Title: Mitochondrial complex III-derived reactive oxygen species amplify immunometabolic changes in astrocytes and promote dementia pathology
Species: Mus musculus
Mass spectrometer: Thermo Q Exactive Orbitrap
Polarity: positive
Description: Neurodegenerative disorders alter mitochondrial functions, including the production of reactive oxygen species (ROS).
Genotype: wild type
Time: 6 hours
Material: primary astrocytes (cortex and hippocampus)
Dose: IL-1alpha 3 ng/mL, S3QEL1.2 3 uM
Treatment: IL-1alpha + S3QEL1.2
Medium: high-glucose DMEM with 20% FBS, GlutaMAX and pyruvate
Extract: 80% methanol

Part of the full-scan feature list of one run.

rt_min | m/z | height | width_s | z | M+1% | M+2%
9.70 | 276.191 | 4.0e5 | 12 | 1 | 14 | -
9.70 | 133.080 | 2.4e5 | 4 | - | - | -
9.70 | 282.087 | 2.0e5 | 7 | 2 | 32 | -
9.70 | 190.107 | 1.8e5 | 30 | - | - | -
9.70 | 383.103 | 1.7e5 | 16 | 1 | 21 | -
9.70 | 481.080 | 1.6e5 | 11 | - | - | -
9.70 | 233.082 | 1.1e5 | 10 | - | - | -
9.70 | 316.055 | 5.8e4 | 6 | - | - | -
9.70 | 270.119 | 5.3e4 | 8 | - | - | -
9.70 | 768.552 | 4.4e4 | 15 | - | - | -
9.70 | 173.128 | 3.9e4 | 12 | - | - | -
9.72 | 290.547 | 1.3e5 | 7 | - | - | -
9.72 | 331.591 | 1.2e5 | 7 | - | - | -
9.72 | 262.072 | 1.1e5 | 5 | - | - | -
9.72 | 496.119 | 9.3e4 | 11 | - | - | -
9.72 | 338.050 | 7.7e4 | 10 | - | - | -
9.72 | 158.096 | 6.4e4 | 157 | - | - | -
9.72 | 808.583 | 6.4e4 | 8 | - | - | -
9.72 | 171.076 | 6.1e4 | 18 | - | - | -
9.72 | 151.096 | 5.9e4 | 58 | - | - | -
9.72 | 308.121 | 5.8e4 | 7 | - | - | -
9.72 | 222.565 | 5.7e4 | 7 | - | - | -
9.72 | 502.661 | 5.7e4 | 7 | - | - | -
9.72 | 308.090 | 4.9e4 | 10 | - | - | -
9.72 | 203.183 | 4.5e4 | 16 | - | - | -
9.72 | 248.170 | 4.5e4 | 42 | - | - | -
9.72 | 170.062 | 4.4e4 | 14 | - | - | -
9.72 | 262.128 | 4.1e4 | 8 | - | - | -
9.74 | 340.100 | 4.6e5 | 15 | 1 | 22 | 15
9.74 | 426.625 | 3.8e5 | 11 | 2 | 44 | -
9.74 | 181.570 | 2.7e5 | 9 | - | - | -
9.74 | 335.094 | 2.5e5 | 10 | - | - | -
9.74 | 147.022 | 2.1e5 | 12 | - | - | -
9.74 | 648.204 | 2.1e5 | 8 | - | - | -
9.74 | 280.580 | 1.3e5 | 7 | - | - | -
9.74 | 558.119 | 1.3e5 | 12 | 1 | 34 | -
9.74 | 241.559 | 1.2e5 | 6 | - | - | -
9.74 | 386.145 | 1.1e5 | 10 | - | - | -
9.74 | 392.192 | 1.1e5 | 10 | - | - | -
9.74 | 343.075 | 9.4e4 | 6 | - | - | -
9.74 | 363.119 | 8.9e4 | 5 | - | - | -
9.74 | 98.982 | 7.5e4 | 13 | - | - | -
9.74 | 224.059 | 7.0e4 | 7 | - | - | -
9.74 | 299.066 | 6.5e4 | 8 | - | - | -
9.74 | 365.069 | 6.1e4 | 7 | - | - | -
9.74 | 111.092 | 5.9e4 | 48 | - | - | -
9.74 | 246.087 | 5.8e4 | 7 | - | - | -
9.74 | 142.050 | 5.5e4 | 153 | - | - | -
9.76 | 280.104 | 3.8e5 | 9 | - | - | -
9.76 | 213.098 | 3.2e5 | 11 | - | - | -
9.76 | 491.179 | 2.6e5 | 9 | - | - | -
9.76 | 378.056 | 1.9e5 | 9 | - | - | -
9.76 | 329.066 | 1.8e5 | 6 | 2 | 36 | -
9.76 | 573.158 | 1.5e5 | 6 | - | - | -
9.76 | 600.177 | 1.3e5 | 7 | - | - | -
9.76 | 332.145 | 1.2e5 | 14 | - | - | -
9.76 | 137.071 | 9.2e4 | 174 | - | - | -
9.78 | 219.133 | 3.6e5 | 11 | - | - | -
9.78 | 286.139 | 3.2e5 | 12 | - | - | -
9.78 | 247.166 | 2.7e5 | 49 | - | - | -
9.78 | 205.118 | 2.4e5 | 11 | - | - | -
9.78 | 362.083 | 1.9e5 | 10 | - | - | -
9.78 | 154.044 | 1.8e5 | 42 | - | - | -
9.78 | 241.129 | 1.8e5 | 12 | - | - | -
9.78 | 595.153 | 1.4e5 | 9 | - | - | -
9.78 | 734.568 | 1.1e5 | 17 | - | - | -
9.78 | 374.638 | 1.1e5 | 8 | - | - | -
9.78 | 187.108 | 9.5e4 | 18 | - | - | -
9.78 | 635.158 | 8.9e4 | 9 | - | - | -
9.78 | 810.598 | 8.8e4 | 20 | - | - | -
9.78 | 461.618 | 7.9e4 | 5 | - | - | -
9.80 | 336.087 | 4.7e5 | 9 | - | - | -
9.80 | 486.220 | 3.6e5 | 7 | 1 | 15 | -
9.80 | 620.221 | 3.0e5 | 6 | 2 | 63 | -
9.80 | 446.158 | 2.9e5 | 9 | - | - | -
9.80 | 284.106 | 2.3e5 | 7 | - | - | -
9.80 | 277.083 | 2.2e5 | 15 | - | - | -
9.80 | 541.186 | 2.1e5 | 5 | - | - | -
9.80 | 468.623 | 2.0e5 | 6 | - | - | -
9.80 | 70.022 | 2.0e5 | 9 | - | - | -
9.80 | 440.134 | 1.8e5 | 8 | 2 | 51 | -
9.80 | 251.088 | 1.7e5 | 13 | - | - | -
9.80 | 545.180 | 1.7e5 | 11 | - | - | -
9.80 | 264.118 | 1.7e5 | 9 | - | - | -
9.80 | 231.573 | 1.6e5 | 18 | - | - | -
9.80 | 658.741 | 1.6e5 | 7 | - | - | -
9.80 | 467.144 | 1.5e5 | 12 | - | - | -
9.80 | 98.983 | 1.5e5 | 14 | - | - | -
9.80 | 358.457 | 1.4e5 | 7 | - | - | -
9.80 | 657.151 | 1.3e5 | 12 | - | - | -
9.80 | 335.130 | 1.3e5 | 9 | - | - | -
9.80 | 409.630 | 1.2e5 | 7 | - | - | -
9.80 | 503.190 | 1.2e5 | 11 | - | - | -
9.80 | 72.748 | 7.9e4 | 5 | - | - | -
9.80 | 283.110 | 6.2e4 | 12 | - | - | -
9.82 | 316.162 | 4.6e5 | 11 | - | - | -
9.82 | 666.246 | 4.3e5 | 8 | 2 | 45 | -
9.82 | 586.175 | 4.0e5 | 13 | 2 | 56 | -
9.82 | 597.172 | 2.5e5 | 11 | - | - | -
9.82 | 725.722 | 2.4e5 | 5 | - | - | -
9.82 | 530.190 | 2.1e5 | 12 | 2 | 61 | -
9.82 | 714.727 | 2.0e5 | 8 | - | - | -
9.82 | 783.299 | 1.8e5 | 8 | 2 | 54 | -
9.82 | 405.634 | 1.8e5 | 13 | - | - | -
9.82 | 725.241 | 1.7e5 | 13 | - | - | -
9.82 | 71.073 | 1.7e5 | 14 | - | - | -
9.82 | 534.186 | 1.4e5 | 7 | - | - | -
9.82 | 409.144 | 1.3e5 | 6 | - | - | -
9.82 | 715.228 | 8.2e4 | 8 | - | - | -
9.82 | 71.071 | 7.0e4 | 18 | - | - | -
9.82 | 748.279 | 5.8e4 | 9 | - | - | -
9.82 | 597.674 | 5.4e4 | 11 | - | - | -
9.82 | 215.157 | 4.4e4 | 8 | - | - | -
9.86 | 469.197 | 7.7e4 | 13 | - | - | -
9.88 | 772.314 | 1.4e5 | 8 | - | - | -
9.88 | 94.045 | 1.2e5 | 4 | - | - | -
9.88 | 166.026 | 9.7e4 | 7 | - | - | -
9.88 | 258.075 | 9.7e4 | 11 | - | - | -
9.88 | 520.163 | 9.4e4 | 14 | - | - | -
9.90 | 334.629 | 4.3e5 | 7 | - | - | -
9.90 | 668.264 | 2.8e5 | 12 | - | - | -
9.90 | 176.139 | 2.2e5 | 21 | - | - | -
9.90 | 86.096 | 2.2e5 | 11 | - | - | -
9.90 | 646.281 | 2.0e5 | 7 | - | - | -
9.90 | 802.280 | 1.0e5 | 11 | - | - | -
9.90 | 100.564 | 1.0e5 | 6 | - | - | -
9.90 | 164.066 | 4.4e4 | 7 | - | - | -
9.92 | 378.056 | 1.4e5 | 7 | - | - | -
9.92 | 258.217 | 7.6e4 | 13 | - | - | -
9.92 | 542.230 | 4.3e4 | 8 | - | - | -
9.94 | 86.060 | 3.0e5 | 38 | - | - | -
9.96 | 249.155 | 2.8e5 | 15 | - | - | -
9.96 | 191.102 | 2.1e5 | 17 | - | - | -
9.96 | 486.171 | 2.0e5 | 6 | - | - | -
9.96 | 351.158 | 1.9e5 | 5 | - | - | -
9.96 | 170.032 | 1.8e5 | 7 | - | - | -
9.96 | 166.097 | 1.3e5 | 6 | - | - | -
9.96 | 190.129 | 1.3e5 | 13 | - | - | -
9.96 | 115.050 | 1.2e5 | 14 | - | - | -
9.98 | 405.208 | 3.4e5 | 13 | - | - | -
9.98 | 342.139 | 3.3e5 | 6 | - | - | -
9.98 | 400.050 | 2.7e5 | 11 | - | - | -
9.98 | 435.148 | 2.3e5 | 7 | - | - | -
9.98 | 344.133 | 2.2e5 | 12 | - | - | -
9.98 | 114.055 | 2.0e5 | 26 | - | - | -
9.98 | 290.104 | 1.4e5 | 11 | - | - | -
9.98 | 378.068 | 1.3e5 | 17 | - | - | -
9.98 | 339.608 | 1.3e5 | 6 | - | - | -
9.98 | 269.110 | 1.0e5 | 7 | - | - | -
9.98 | 88.076 | 9.8e4 | 7 | - | - | -
9.98 | 307.025 | 4.2e4 | 6 | - | - | -
10.00 | 329.074 | 1.4e5 | 5 | - | - | -
10.00 | 72.055 | 1.4e5 | 8 | - | - | -
10.00 | 598.717 | 1.0e5 | 5 | - | - | -
10.00 | 468.165 | 8.2e4 | 5 | - | - | -
10.00 | 120.048 | 7.0e4 | 33 | - | - | -
10.00 | 112.039 | 4.3e4 | 9 | - | - | -
10.02 | 120.060 | 4.0e5 | 5 | - | - | -
10.02 | 399.136 | 3.6e5 | 8 | 1 | 25 | -
10.02 | 235.078 | 3.6e5 | 8 | - | - | -
10.02 | 270.586 | 3.4e5 | 6 | 2 | 29 | -
10.02 | 201.071 | 2.3e5 | 7 | - | - | -
10.02 | 120.060 | 2.2e5 | 7 | - | - | -
10.02 | 142.948 | 2.2e5 | 12 | - | - | -
10.02 | 133.061 | 1.9e5 | 13 | - | - | -
10.02 | 469.664 | 1.7e5 | 6 | - | - | -
10.02 | 648.203 | 1.7e5 | 6 | - | - | -
10.02 | 87.079 | 1.4e5 | 8 | - | - | -
10.02 | 502.161 | 9.9e4 | 6 | - | - | -
10.02 | 262.077 | 9.1e4 | 19 | - | - | -
10.02 | 155.010 | 8.3e4 | 12 | - | - | -
10.02 | 111.091 | 4.4e4 | 12 | - | - | -
10.02 | 225.098 | 4.2e4 | 7 | - | - | -
10.02 | 93.044 | 4.0e4 | 8 | - | - | -
10.04 | 230.095 | 4.6e5 | 12 | - | - | -
10.04 | 441.156 | 3.3e5 | 14 | - | - | -
10.04 | 146.165 | 2.9e5 | 81 | - | - | -
10.04 | 322.098 | 2.7e5 | 16 | 1 | 14 | -
10.04 | 194.032 | 2.6e5 | 15 | - | - | -
10.04 | 252.077 | 2.1e5 | 7 | - | - | -
10.04 | 366.115 | 1.6e5 | 6 | - | - | -
10.04 | 343.164 | 1.3e5 | 9 | - | - | -
10.04 | 98.071 | 1.3e5 | 9 | - | - | -
10.04 | 179.092 | 1.1e5 | 11 | - | - | -
10.04 | 163.053 | 4.7e4 | 7 | - | - | -
10.06 | 175.119 | 4.7e5 | 25 | - | - | -
10.06 | 659.251 | 4.1e5 | 7 | - | - | -
10.06 | 90.052 | 2.8e5 | 5 | - | - | -
10.06 | 90.052 | 2.3e5 | 6 | - | - | -
10.06 | 202.056 | 2.2e5 | 16 | - | - | -
10.06 | 214.067 | 2.0e5 | 7 | - | - | -
10.06 | 261.093 | 2.0e5 | 13 | - | - | -
10.06 | 154.044 | 1.9e5 | 22 | - | - | -
10.06 | 383.115 | 1.9e5 | 11 | - | - | -
10.06 | 511.235 | 1.6e5 | 7 | - | - | -
10.06 | 500.111 | 1.4e5 | 12 | - | - | -
10.06 | 262.128 | 1.1e5 | 11 | - | - | -
10.06 | 287.028 | 9.5e4 | 9 | - | - | -
10.08 | 156.064 | 4.0e5 | 9 | - | - | -
10.08 | 344.090 | 3.4e5 | 11 | - | - | -
10.08 | 488.177 | 3.0e5 | 15 | - | - | -
10.08 | 330.122 | 2.2e5 | 7 | 2 | 26 | -
10.08 | 110.060 | 2.1e5 | 20 | - | - | -
10.08 | 424.129 | 2.0e5 | 7 | - | - | -
10.08 | 202.082 | 1.6e5 | 7 | - | - | -
10.08 | 810.598 | 1.5e5 | 13 | - | - | -
10.08 | 359.069 | 1.4e5 | 7 | - | - | -
10.08 | 311.146 | 1.2e5 | 6 | - | - | -
10.08 | 308.114 | 1.2e5 | 7 | - | - | -
10.08 | 759.324 | 1.1e5 | 7 | - | - | -
10.08 | 204.098 | 6.5e4 | 9 | - | - | -
10.08 | 226.079 | 4.6e4 | 9 | - | - | -
10.08 | 803.283 | 4.3e4 | 6 | - | - | -
10.10 | 158.165 | 1.3e5 | 15 | - | - | -
10.10 | 204.056 | 1.2e5 | 16 | - | - | -
10.10 | 93.044 | 9.2e4 | 9 | - | - | -
10.10 | 230.079 | 4.4e4 | 13 | - | - | -
10.12 | 535.235 | 4.6e5 | 11 | 1 | 22 | -
10.12 | 404.152 | 4.3e5 | 12 | - | - | -
10.12 | 147.113 | 4.1e5 | 24 | - | - | -
10.12 | 521.193 | 3.7e5 | 12 | 1 | 46 | 12
10.12 | 91.052 | 3.1e5 | 11 | - | - | -
10.12 | 761.586 | 2.6e5 | 22 | - | - | -
10.12 | 590.196 | 2.4e5 | 14 | - | - | -
10.12 | 86.096 | 2.4e5 | 26 | - | - | -
10.12 | 111.068 | 2.1e5 | 9 | - | - | -
10.12 | 97.076 | 1.6e5 | 6 | - | - | -
10.12 | 732.552 | 1.1e5 | 15 | - | - | -
10.12 | 274.012 | 1.1e5 | 20 | - | - | -
10.12 | 487.181 | 1.1e5 | 12 | - | - | -
10.12 | 124.059 | 8.8e4 | 14 | - | - | -
10.12 | 165.054 | 6.7e4 | 22 | - | - | -
10.12 | 383.174 | 5.8e4 | 9 | - | - | -
10.12 | 442.157 | 4.9e4 | 13 | - | - | -
10.12 | 330.095 | 3.4e4 | 9 | - | - | -
10.14 | 116.070 | 4.8e5 | 35 | - | - | -
10.14 | 121.062 | 4.7e5 | 12 | - | - | -
10.14 | 72.081 | 4.1e5 | 14 | - | - | -
10.14 | 112.087 | 2.4e5 | 14 | - | - | -
10.14 | 143.081 | 2.1e5 | 15 | - | - | -
10.14 | 420.074 | 1.6e5 | 14 | - | - | -
10.14 | 90.060 | 1.6e5 | 7 | - | - | -
10.14 | 380.191 | 1.6e5 | 13 | - | - | -
10.14 | 115.086 | 1.5e5 | 17 | - | - | -
10.14 | 133.105 | 1.2e5 | 20 | - | - | -
10.14 | 201.087 | 1.0e5 | 11 | - | - | -
10.14 | 501.114 | 4.4e4 | 5 | - | - | -
10.14 | 454.181 | 4.3e4 | 9 | - | - | -
10.16 | 90.059 | 2.4e5 | 6 | - | - | -
10.16 | 97.040 | 9.9e4 | 14 | - | - | -
10.16 | 213.071 | 9.5e4 | 13 | - | - | -
10.18 | 120.062 | 3.9e5 | 6 | - | - | -
10.18 | 318.129 | 3.7e5 | 7 | - | - | -
10.18 | 199.056 | 2.7e5 | 16 | - | - | -
10.18 | 272.017 | 2.6e5 | 13 | - | - | -
10.18 | 367.065 | 2.1e5 | 15 | - | - | -
10.18 | 734.567 | 1.6e5 | 24 | 1 | 54 | -
10.18 | 291.021 | 1.1e5 | 8 | - | - | -
10.18 | 462.156 | 1.1e5 | 9 | - | - | -
10.18 | 282.106 | 7.2e4 | 6 | - | - | -
10.18 | 589.201 | 4.4e4 | 8 | - | - | -
10.18 | 389.047 | 3.9e4 | 7 | - | - | -
10.18 | 591.200 | 3.7e4 | 7 | - | - | -
10.18 | 489.182 | 3.5e4 | 7 | - | - | -
10.20 | 269.039 | 4.3e5 | 8 | - | - | -
10.20 | 138.066 | 4.0e5 | 17 | - | - | -
10.20 | 171.112 | 3.8e5 | 26 | - | - | -
10.20 | 111.055 | 3.6e5 | 22 | - | - | -
10.20 | 177.123 | 3.5e5 | 14 | - | - | -
10.20 | 511.155 | 3.3e5 | 7 | 1 | 31 | 22
10.20 | 194.117 | 2.3e5 | 17 | - | - | -
10.20 | 139.050 | 2.2e5 | 15 | - | - | -
10.20 | 146.081 | 1.9e5 | 27 | - | - | -
10.20 | 322.106 | 1.6e5 | 8 | - | - | -
10.20 | 111.068 | 1.5e5 | 6 | - | - | -
10.20 | 383.115 | 1.3e5 | 9 | - | - | -
10.20 | 184.108 | 1.3e5 | 5 | - | - | -
10.20 | 438.218 | 1.2e5 | 12 | - | - | -
10.20 | 120.080 | 1.1e5 | 19 | - | - | -
10.20 | 149.071 | 1.1e5 | 22 | - | - | -
10.20 | 369.061 | 1.0e5 | 12 | - | - | -
10.20 | 331.054 | 1.0e5 | 13 | - | - | -
10.20 | 522.107 | 1.0e5 | 13 | - | - | -
10.20 | 788.614 | 8.5e4 | 19 | - | - | -
10.20 | 219.026 | 8.1e4 | 17 | - | - | -
10.20 | 184.097 | 8.0e4 | 13 | - | - | -
10.20 | 102.091 | 7.8e4 | 11 | - | - | -
10.20 | 98.060 | 7.6e4 | 15 | - | - | -
10.20 | 367.164 | 6.9e4 | 17 | - | - | -
10.20 | 185.092 | 6.7e4 | 11 | - | - | -
10.20 | 230.140 | 5.5e4 | 13 | - | - | -
10.20 | 120.075 | 5.4e4 | 9 | - | - | -
10.21 | 156.098 | 1.7e5 | 13 | - | - | -
10.21 | 156.094 | 1.7e5 | 14 | - | - | -
10.21 | 111.044 | 1.0e5 | 15 | - | - | -
10.21 | 81.033 | 7.5e4 | 12 | - | - | -
10.21 | 762.591 | 6.0e4 | 8 | - | - | -
10.21 | 253.051 | 6.0e4 | 7 | - | - | -
10.21 | 172.097 | 5.5e4 | 9 | - | - | -
10.21 | 198.076 | 5.4e4 | 9 | - | - | -
10.23 | 259.092 | 1.8e5 | 12 | - | - | -
10.23 | 179.037 | 1.6e5 | 11 | - | - | -
10.23 | 406.078 | 7.3e4 | 11 | - | - | -
10.23 | 310.976 | 6.7e4 | 8 | - | - | -
10.23 | 135.055 | 6.0e4 | 18 | - | - | -
10.23 | 93.045 | 5.5e4 | 7 | - | - | -
10.23 | 616.175 | 5.1e4 | 8 | - | - | -
10.25 | 130.050 | 4.5e5 | 5 | - | - | -
10.25 | 251.054 | 3.8e5 | 8 | - | - | -
10.25 | 323.011 | 1.1e5 | 19 | - | - | -
10.25 | 478.139 | 9.3e4 | 6 | - | - | -
10.25 | 264.062 | 6.9e4 | 8 | - | - | -
10.25 | 152.070 | 6.9e4 | 24 | - | - | -
10.25 | 786.598 | 6.8e4 | 9 | - | - | -
10.25 | 304.087 | 5.0e4 | 13 | - | - | -
10.25 | 356.077 | 4.0e4 | 7 | - | - | -
10.27 | 364.121 | 3.6e5 | 5 | - | - | -
10.27 | 302.134 | 3.6e5 | 11 | - | - | -
10.27 | 241.016 | 2.8e5 | 7 | - | - | -
10.27 | 312.059 | 2.2e5 | 8 | - | - | -
10.27 | 282.042 | 1.9e5 | 7 | - | - | -
10.27 | 321.015 | 1.7e5 | 8 | - | - | -
10.27 | 240.095 | 1.6e5 | 8 | - | - | -
10.27 | 338.993 | 1.5e5 | 6 | - | - | -
10.27 | 467.136 | 1.3e5 | 8 | - | - | -
10.27 | 406.131 | 1.3e5 | 12 | - | - | -
10.27 | 250.051 | 1.2e5 | 5 | - | - | -
10.27 | 183.061 | 8.4e4 | 8 | - | - | -
10.27 | 298.076 | 7.8e4 | 7 | - | - | -
10.27 | 270.999 | 7.2e4 | 8 | - | - | -
10.27 | 190.126 | 6.4e4 | 5 | - | - | -
10.27 | 127.086 | 6.1e4 | 12 | - | - | -
10.27 | 167.089 | 6.0e4 | 7 | - | - | -
10.27 | 163.071 | 5.8e4 | 7 | - | - | -
10.27 | 248.112 | 5.7e4 | 6 | - | - | -
10.27 | 202.107 | 5.4e4 | 13 | - | - | -
10.27 | 220.118 | 5.3e4 | 11 | - | - | -
10.27 | 155.010 | 4.9e4 | 9 | - | - | -
10.27 | 120.047 | 4.5e4 | 13 | - | - | -
10.27 | 118.090 | 4.1e4 | 8 | - | - | -
10.27 | 215.157 | 3.7e4 | 9 | - | - | -
10.29 | 304.100 | 4.5e5 | 8 | - | - | -
10.29 | 96.044 | 3.4e5 | 41 | - | - | -
10.29 | 128.070 | 3.3e5 | 28 | - | - | -
10.29 | 84.044 | 3.0e5 | 5 | - | - | -
10.29 | 350.035 | 2.6e5 | 6 | - | - | -
10.29 | 407.075 | 2.6e5 | 17 | - | - | -
10.29 | 190.107 | 2.3e5 | 12 | - | - | -
10.29 | 262.998 | 1.8e5 | 5 | - | - | -
10.29 | 320.057 | 1.7e5 | 6 | - | - | -
10.29 | 218.046 | 1.5e5 | 9 | - | - | -
10.29 | 308.090 | 1.5e5 | 11 | - | - | -
10.29 | 214.049 | 1.3e5 | 11 | - | - | -
10.29 | 351.068 | 1.2e5 | 9 | - | - | -
10.29 | 324.116 | 1.1e5 | 6 | - | - | -
10.29 | 110.023 | 1.0e5 | 5 | - | - | -
10.29 | 110.030 | 9.9e4 | 6 | - | - | -
10.29 | 246.108 | 9.5e4 | 5 | - | - | -
10.29 | 287.065 | 9.0e4 | 4 | - | - | -
10.29 | 230.186 | 8.7e4 | 6 | - | - | -
10.29 | 367.120 | 8.2e4 | 7 | - | - | -
10.29 | 469.078 | 7.6e4 | 5 | - | - | -
10.29 | 278.124 | 7.3e4 | 7 | - | - | -
10.29 | 164.067 | 7.1e4 | 7 | - | - | -
10.29 | 167.081 | 7.0e4 | 6 | - | - | -
10.29 | 112.076 | 6.3e4 | 15 | - | - | -
10.29 | 126.066 | 5.8e4 | 14 | - | - | -
10.29 | 251.967 | 5.7e4 | 5 | - | - | -
10.29 | 151.097 | 5.6e4 | 15 | - | - | -
10.29 | 319.061 | 5.6e4 | 4 | - | - | -
10.29 | 237.196 | 5.6e4 | 7 | - | - | -
10.29 | 281.029 | 5.5e4 | 7 | - | - | -
10.29 | 164.070 | 5.4e4 | 12 | - | - | -
10.29 | 245.113 | 5.2e4 | 7 | - | - | -
10.29 | 173.023 | 4.9e4 | 7 | - | - | -
10.31 | 349.117 | 4.2e5 | 6 | - | - | -
10.31 | 185.032 | 2.7e5 | 5 | - | - | -
10.31 | 153.991 | 2.6e5 | 6 | - | - | -
10.31 | 366.030 | 1.3e5 | 4 | - | - | -
10.31 | 782.567 | 9.4e4 | 26 | - | - | -
10.31 | 365.105 | 8.7e4 | 12 | - | - | -
10.31 | 731.604 | 4.3e4 | 9 | - | - | -
10.31 | 171.095 | 4.1e4 | 9 | - | - | -
10.31 | 112.050 | 3.7e4 | 15 | - | - | -
10.33 | 307.026 | 3.4e5 | 4 | - | - | -
10.33 | 367.149 | 3.3e5 | 15 | 1 | 16 | -
10.33 | 235.041 | 3.1e5 | 6 | - | - | -
10.33 | 239.139 | 2.4e5 | 7 | - | - | -
10.33 | 264.107 | 2.3e5 | 12 | - | - | -
10.33 | 194.084 | 1.9e5 | 14 | - | - | -
10.33 | 151.053 | 1.8e5 | 11 | - | - | -
10.33 | 215.069 | 1.5e5 | 5 | - | - | -
10.33 | 185.960 | 1.2e5 | 7 | - | - | -
10.33 | 219.097 | 1.2e5 | 6 | - | - | -
10.33 | 265.085 | 1.2e5 | 6 | - | - | -
10.33 | 211.012 | 9.9e4 | 6 | - | - | -
10.33 | 306.029 | 9.4e4 | 6 | - | - | -
10.33 | 111.024 | 7.9e4 | 7 | - | - | -
10.33 | 144.077 | 7.4e4 | 7 | - | - | -
10.33 | 142.086 | 6.6e4 | 8 | - | - | -
